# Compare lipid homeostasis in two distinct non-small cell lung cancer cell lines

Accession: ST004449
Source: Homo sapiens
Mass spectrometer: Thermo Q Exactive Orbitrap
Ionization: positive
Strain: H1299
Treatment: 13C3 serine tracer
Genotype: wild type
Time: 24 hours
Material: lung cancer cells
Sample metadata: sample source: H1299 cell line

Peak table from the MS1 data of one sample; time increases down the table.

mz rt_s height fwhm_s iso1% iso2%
311.1792 390 1.8e5 5 25 -
610.3714 391 1.2e6 5 30 6
305.2474 391 4.1e5 6 21 -
369.1825 391 3.3e5 6 27 -
361.2370 391 4.9e5 10 24 -
400.3055 391 2.8e5 6 25 -
490.2904 391 2.3e5 6 21 -
401.2297 391 1.8e5 13 30 -
367.1668 393 8.9e5 5 23 -
261.1848 393 2.5e5 7 20 -
299.2004 393 2.5e5 7 22 -
251.1430 393 2.2e5 5 18 -
327.1743 393 1.9e5 6 20 -
722.5050 393 6.5e5 6 39 9
383.1405 393 1.8e5 5 24 -
542.4261 394 1.7e5 5 28 -
436.3266 395 3.7e5 5 21 -
555.2928 395 2.9e5 5 29 -
516.3060 395 2.8e5 6 27 -
269.2084 395 2.6e5 5 17 -
715.3664 395 2.2e5 5 32 -
455.3365 395 1.8e5 5 28 -
500.2770 395 1.7e5 6 33 17
586.3163 395 3.5e5 7 35 11
624.3870 395 2.7e5 5 29 -
591.2716 395 1.6e5 7 48 -
263.2369 396 2.4e5 40 - -
678.4787 396 8.4e5 6 36 9
356.2793 396 2.9e5 5 22 -
339.2891 397 3.5e5 6 19 -
276.2897 397 3.2e5 5 15 -
498.3999 397 2.0e5 6 22 -
364.2514 398 8.3e5 5 20 6
383.1837 398 1.6e5 5 - -
386.2333 398 1.9e5 5 20 -
570.3400 398 1.8e5 9 - -
401.2685 399 2.8e5 7 25 -
524.2983 399 2.2e5 6 - -
542.3241 399 2.0e5 6 32 -
527.3085 399 3.8e5 5 20 -
315.1954 400 1.5e5 7 20 -
634.4526 401 1.1e6 6 31 7
594.4000 401 3.7e5 5 32 -
312.2532 401 2.8e5 5 23 -
313.3212 401 2.1e5 11 23 -
314.2688 401 1.9e5 6 18 16
377.2275 402 5.5e5 7 47 -
638.4028 402 5.0e5 6 38 10
454.3736 402 1.7e5 6 24 -
584.4732 403 1.6e5 6 32 -
590.4264 404 1.1e6 6 30 6
303.2892 404 4.1e5 5 19 -
500.2771 404 3.5e5 6 30 12
383.2461 404 2.2e5 5 18 -
320.3158 404 2.0e5 5 20 -
540.4470 404 2.6e5 5 29 -
405.2280 404 1.9e5 5 18 -
351.2980 404 1.7e5 6 17 -
516.3061 405 4.4e5 6 24 -
281.2475 405 4.0e5 6 19 -
509.3374 405 2.8e5 5 29 -
496.4206 405 4.2e5 5 27 -
449.2542 405 1.9e5 6 28 -
347.3154 406 4.5e5 5 20 -
452.3944 406 4.3e5 5 24 -
444.2988 406 3.6e5 5 16 -
732.5469 406 2.7e5 6 43 11
482.3241 406 2.0e5 7 22 -
488.3253 406 5.4e5 5 21 -
364.3419 406 5.1e5 5 19 -
408.3682 406 4.3e5 5 24 -
369.1250 406 4.0e5 5 24 -
581.3085 406 3.5e5 6 28 -
532.3514 406 3.0e5 5 23 -
345.1848 407 4.6e5 5 22 -
391.3415 407 2.0e5 5 25 -
318.3002 407 2.0e5 6 25 -
410.3474 407 1.7e5 5 20 -
621.3009 407 1.5e5 6 30 -
332.3218 408 8.9e5 6 21 -
614.3323 408 2.7e5 5 30 -
473.3235 408 2.3e5 6 32 -
574.3397 408 2.1e5 5 32 -
546.4000 409 7.3e5 6 27 6
524.2981 409 2.3e5 6 - -
688.5205 409 4.2e5 5 39 9
527.3083 409 3.4e5 6 20 -
539.3115 409 2.6e5 6 - -
517.3297 410 1.1e6 6 22 4
416.3522 410 2.6e5 9 32 -
316.2303 410 2.2e5 6 16 -
725.3857 410 2.1e5 6 42 -
445.3084 410 1.0e6 6 21 3
385.1782 410 9.4e5 9 21 -
652.4184 410 6.7e5 5 40 9
452.2770 410 2.9e5 6 32 18
467.2904 410 1.7e5 6 - -
361.2219 411 7.8e5 6 19 -
425.2143 411 5.4e5 5 15 -
273.0967 411 2.7e5 5 10 -
390.2670 411 1.8e5 6 22 -
259.1540 411 1.7e5 6 22 -
329.2109 411 8.8e5 5 21 4
361.2370 412 2.8e5 12 24 -
265.1434 412 2.0e5 12 18 -
337.1560 413 2.5e5 5 22 -
644.4943 413 5.2e5 6 34 7
502.3737 413 4.9e5 6 27 -
313.1585 413 3.6e5 6 24 -
310.2375 413 1.9e5 5 18 -
520.3398 415 1.1e6 6 27 4
550.3737 415 1.8e5 6 34 -
436.2513 415 1.5e5 12 - -
542.3217 415 1.6e5 6 27 -
568.3395 416 5.9e5 6 32 7
566.3216 416 2.7e5 6 32 -
486.3493 417 6.2e5 6 - -
526.3159 417 4.7e5 5 23 -
504.3341 417 1.6e5 5 24 -
482.3242 417 7.4e5 6 24 3
600.4680 417 6.9e5 5 32 6
525.3111 417 2.4e5 6 - -
486.3242 417 1.8e5 5 - -
458.3473 418 3.7e5 6 25 -
301.2160 418 2.7e5 6 - -
688.4158 418 1.1e6 5 33 8
305.2684 418 5.7e5 5 18 -
636.3140 418 4.2e5 5 25 -
322.2949 418 1.9e5 5 17 -
573.3334 420 2.2e5 5 - -
556.3290 420 2.6e5 6 37 -
556.4417 421 8.6e5 5 27 -
499.3188 421 2.9e5 6 29 -
508.3396 421 2.8e5 6 - -
561.2933 421 4.2e5 6 28 -
516.3233 421 3.4e5 6 - -
321.2395 421 1.6e5 8 17 -
526.2925 422 8.0e5 5 31 13
288.3167 422 4.5e5 7 - -
524.2746 422 4.1e5 5 28 16
548.2745 422 1.9e5 5 31 16
467.2903 422 1.3e6 5 23 2
329.3154 422 1.0e6 8 21 -
306.3272 422 5.9e5 6 - -
281.2474 422 2.8e5 7 22 -
444.3022 422 2.3e5 6 - -
427.2977 422 1.7e5 5 25 -
489.2722 423 2.2e5 5 24 -
414.3212 423 2.1e5 7 17 -
299.2004 424 9.7e5 6 20 -
322.2714 424 2.2e5 7 25 -
261.2423 425 4.7e5 5 18 -
283.2240 425 2.4e5 5 18 -
387.2174 425 4.7e5 5 18 -
568.3396 426 1.4e6 5 30 5
512.4157 426 9.4e5 5 27 -
542.3216 426 4.0e5 5 28 -
311.2941 426 3.3e5 6 21 -
590.3215 426 2.4e5 6 36 -
409.1992 426 1.7e5 5 22 -
566.3216 426 4.3e5 6 29 -
272.2582 427 2.7e5 5 21 -
327.2891 428 1.9e5 6 19 -
485.3175 428 1.8e5 5 - -
542.2904 428 1.6e5 5 24 -
548.2980 429 6.3e5 6 25 -
370.2951 429 1.9e5 7 - -
475.3392 429 1.6e5 5 36 -
405.3146 430 3.7e5 7 46 -
692.4493 430 1.8e5 6 - -
417.3361 430 1.8e5 6 31 -
468.3892 431 9.2e5 5 24 3
548.2747 431 4.6e5 6 29 14
510.4360 431 1.5e5 6 29 -
524.2747 432 1.0e6 6 24 -
400.3419 432 7.1e5 6 20 -
445.1198 432 3.4e5 5 24 18
570.3552 432 3.1e5 5 32 -
724.4394 432 1.7e5 23 37 -
478.2925 432 1.6e5 5 32 22
371.1011 432 8.1e5 7 - -
508.3395 432 4.8e5 6 24 -
463.1304 432 4.2e5 5 27 22
372.0998 432 1.7e5 6 - -
466.4100 432 1.5e5 6 28 -
534.2954 433 1.7e5 5 30 -
546.2565 433 1.7e5 6 28 -
378.3574 433 1.5e5 5 19 -
373.0978 433 1.4e5 6 - -
291.3386 434 3.4e5 7 17 -
333.2785 434 2.0e5 6 24 -
341.3048 434 1.6e5 7 26 -
284.3311 434 9.8e5 16 20 -
308.3430 434 6.7e5 7 - -
706.4653 434 1.7e5 6 35 -
616.3455 434 1.6e5 6 - -
331.3310 435 1.2e6 8 7 -
287.2368 435 3.4e5 6 23 -
326.2689 435 2.0e5 6 - -
377.2357 436 1.5e5 4 - -
315.1742 436 8.7e5 6 23 -
348.2743 436 5.6e5 6 17 -
405.2634 436 5.2e5 5 22 -
302.3053 436 3.0e5 7 30 -
327.2713 436 2.1e5 146 - -
422.2899 436 2.0e5 5 - -
407.2787 436 1.9e5 6 - -
427.2453 436 1.6e5 6 35 -
337.1561 436 1.6e5 5 23 -
330.2460 437 9.6e5 7 26 4
424.3631 437 8.1e5 5 22 -
546.3556 437 4.6e5 6 28 6
372.3468 437 2.6e5 8 30 -
624.3873 437 1.7e5 6 33 -
402.3214 437 5.2e5 6 22 -
528.3085 437 2.8e5 5 37 -
313.1584 438 1.9e5 6 26 -
385.2947 438 1.8e5 6 25 -
333.2997 438 1.4e5 18 24 19
454.2927 439 2.1e5 5 24 20
452.3217 440 2.7e5 418 - -
393.1808 440 2.1e5 6 30 -
421.3398 441 3.4e5 6 23 -
642.3423 441 1.8e5 7 38 -
580.3610 441 5.8e5 6 28 7
638.4029 441 3.9e5 6 34 -
439.3414 441 1.5e5 7 38 -
694.4655 442 3.2e5 10 42 12
570.3553 443 8.4e5 6 29 6
594.3764 443 6.5e5 8 30 -
380.3368 443 4.4e5 6 16 -
363.3103 443 4.3e5 6 23 6
592.3373 443 1.5e5 6 35 -
331.1901 444 1.7e5 6 20 -
327.1741 444 2.3e5 8 21 -
272.2581 444 1.9e5 5 - -
258.2790 445 4.7e5 8 19 -
491.2924 445 3.8e5 5 32 -
289.2012 446 3.6e5 113 17 -
603.2990 446 3.2e5 7 26 -
534.2953 446 1.3e6 5 28 6
576.2799 446 6.5e5 6 26 28
623.3163 446 6.0e5 6 27 6
601.3348 446 4.3e5 6 31 -
614.4836 446 2.2e5 6 34 -
341.3046 447 2.0e5 6 25 -
638.2707 447 1.9e5 6 26 -
608.3919 447 1.8e5 8 42 -
478.3286 447 1.7e5 4 38 -
390.1696 447 4.9e5 6 35 -
600.3242 447 2.3e5 5 - -
372.1590 448 6.8e5 5 23 -
289.2735 448 3.0e5 16 - -
426.3574 448 2.7e5 6 30 -
526.4309 448 2.1e5 7 39 -
428.3731 448 1.9e5 7 25 -
528.3082 448 6.1e5 6 29 13
527.3169 448 3.1e5 6 45 58
385.3420 448 2.1e5 6 23 -
546.3551 449 9.5e5 5 33 5
551.3058 449 1.8e5 6 25 -
470.2536 449 1.4e5 7 - -
529.3236 449 7.1e5 6 22 5
526.3135 449 5.2e5 7 - -
568.3374 449 2.1e5 5 29 -
457.3283 449 1.8e5 6 23 -
319.2840 450 7.7e5 6 18 -
392.2826 450 3.3e5 5 23 -
417.3360 450 3.2e5 6 31 -
560.3109 450 1.8e5 5 - -
324.2383 450 1.5e5 76 - -
336.3106 450 3.3e5 5 17 -
570.4574 450 2.5e5 6 - -
351.1716 450 2.3e5 10 - -
356.2614 450 2.1e5 8 - -
622.4076 452 3.2e5 10 31 -
476.2745 452 2.7e5 5 24 29
454.2925 453 1.2e6 5 26 28
391.2842 453 1.0e6 420 - -
285.2422 453 5.4e5 5 18 -
325.2345 453 5.0e5 5 17 -
482.4048 453 2.8e5 6 23 -
336.3258 453 2.2e5 7 36 -
441.3206 453 2.0e5 5 27 -
494.3243 453 2.0e5 15 41 -
404.3156 453 1.8e5 6 22 -
303.2527 454 3.1e5 4 21 -
353.1299 455 9.4e5 6 22 6
415.3204 455 2.4e5 6 30 -
351.2290 455 1.7e5 6 29 -
480.3082 455 1.1e6 5 38 -
434.3109 455 7.3e5 6 21 -
346.2737 455 3.6e5 5 25 -
251.0466 455 3.6e5 5 14 -
482.3151 455 3.5e5 5 18 -
297.1635 455 3.1e5 6 23 -
370.3313 455 2.7e5 6 - -
666.4340 455 1.5e5 6 32 -
502.2902 456 2.8e5 5 35 28
339.2890 456 1.5e5 6 29 -
475.2969 456 8.2e5 6 28 -
402.3211 456 2.9e5 5 - -
492.3235 456 2.8e5 6 32 -
620.3919 456 1.6e5 7 37 -
526.4310 457 3.2e5 6 25 -
403.3199 457 2.3e5 6 31 33
504.3082 457 1.8e5 7 29 23
346.1799 457 2.1e5 5 28 -
421.3220 457 1.8e5 353 - -
297.2396 458 2.7e5 6 14 -
275.2580 458 8.9e5 6 16 -
329.1937 459 3.1e5 76 - -
438.3787 460 2.7e5 6 25 -
636.4235 461 4.2e5 11 38 8
329.2684 461 1.6e5 6 18 -
360.3523 462 3.3e5 6 30 -
528.3083 462 1.6e5 5 - -
602.2958 462 2.2e5 6 33 34
572.3708 462 1.8e5 6 34 -
482.4050 463 3.3e5 6 27 -
660.4679 463 2.3e5 5 36 -
560.3110 463 2.2e5 6 36 -
537.3686 463 4.9e5 5 30 4
367.2454 463 1.9e5 6 22 -
327.2528 464 5.9e5 6 18 -
545.3604 464 3.3e5 6 23 -
680.4501 464 1.8e5 6 41 -
638.4393 466 4.4e5 6 40 8
411.3580 466 3.3e5 6 22 -
389.2684 466 2.8e5 10 24 -
510.3555 466 3.7e5 9 27 -
473.3242 467 1.6e5 6 30 -
502.2904 468 6.3e5 5 29 23
307.2118 468 5.1e5 119 - -
716.5520 468 2.7e5 6 43 13
524.2721 468 1.7e5 6 31 26
394.3525 468 1.6e5 6 21 -
438.8538 468 1.6e5 7 47 -
530.3240 469 3.6e5 5 29 -
495.3215 470 4.4e5 6 23 -
438.3786 470 3.1e5 5 23 -
332.3206 470 2.0e5 5 20 -
255.2318 470 1.6e5 8 20 -
434.3110 471 6.1e5 6 21 -
704.4472 471 3.1e5 8 35 -
329.1937 471 2.9e5 8 - -
329.2684 471 4.2e5 6 16 -
351.2504 471 3.9e5 6 17 -
303.2318 471 1.9e5 6 - -
311.2580 471 1.7e5 11 23 -
349.2586 471 1.6e5 56 - -
365.2661 472 2.9e5 5 22 -
325.2736 472 2.5e5 5 19 -
417.2850 472 1.8e5 6 27 -
654.4339 472 1.6e5 5 - -
384.1931 472 9.4e5 5 27 -
343.2841 472 2.6e5 5 21 -
385.2946 472 2.1e5 10 23 -
360.3519 473 6.8e5 7 - -
434.3391 473 3.0e5 7 24 -
371.3253 473 1.8e5 34 - -
672.5254 473 3.8e5 5 42 -
441.2608 473 2.6e5 4 22 -
694.4654 474 8.0e5 5 37 10
330.3364 474 3.5e5 6 19 -
361.3553 474 1.6e5 7 - -
716.4472 474 1.6e5 6 48 -
269.2474 474 1.6e5 7 23 -
642.3636 475 1.2e6 5 30 6
620.3817 475 8.8e5 5 30 7
572.3709 475 3.3e5 6 29 -
448.2903 475 1.9e5 6 26 -
664.3456 476 2.8e5 6 30 -
457.3286 476 1.4e6 5 28 4
399.3256 476 9.6e5 6 29 4
369.2998 476 3.8e5 6 23 -
435.3468 476 3.5e5 5 31 -
473.3026 476 2.0e5 5 37 -
381.3149 476 1.9e5 6 31 -
480.3447 477 9.0e5 9 25 -
394.3526 477 2.0e5 5 - -
674.4836 477 4.2e5 6 37 10
679.4390 477 2.7e5 6 42 11
567.3427 478 8.4e5 6 28 -
514.3809 478 1.2e6 5 - -
405.2634 478 4.0e5 9 25 -
504.3425 478 3.9e5 5 22 -
532.3379 478 2.6e5 6 25 -
536.3622 478 2.2e5 5 - -
510.3558 479 1.3e6 6 28 4
259.1904 479 4.7e5 383 - -
553.3425 479 4.4e5 5 - -
628.4993 479 4.4e5 6 36 9
502.3163 479 2.6e5 5 35 -
589.3247 479 2.5e5 6 29 -
622.3462 479 1.7e5 6 27 -
485.2895 479 4.9e5 6 29 9
595.3272 479 2.7e5 6 29 27
670.3805 479 1.7e5 20 55 -
389.2684 480 1.0e6 6 23 -
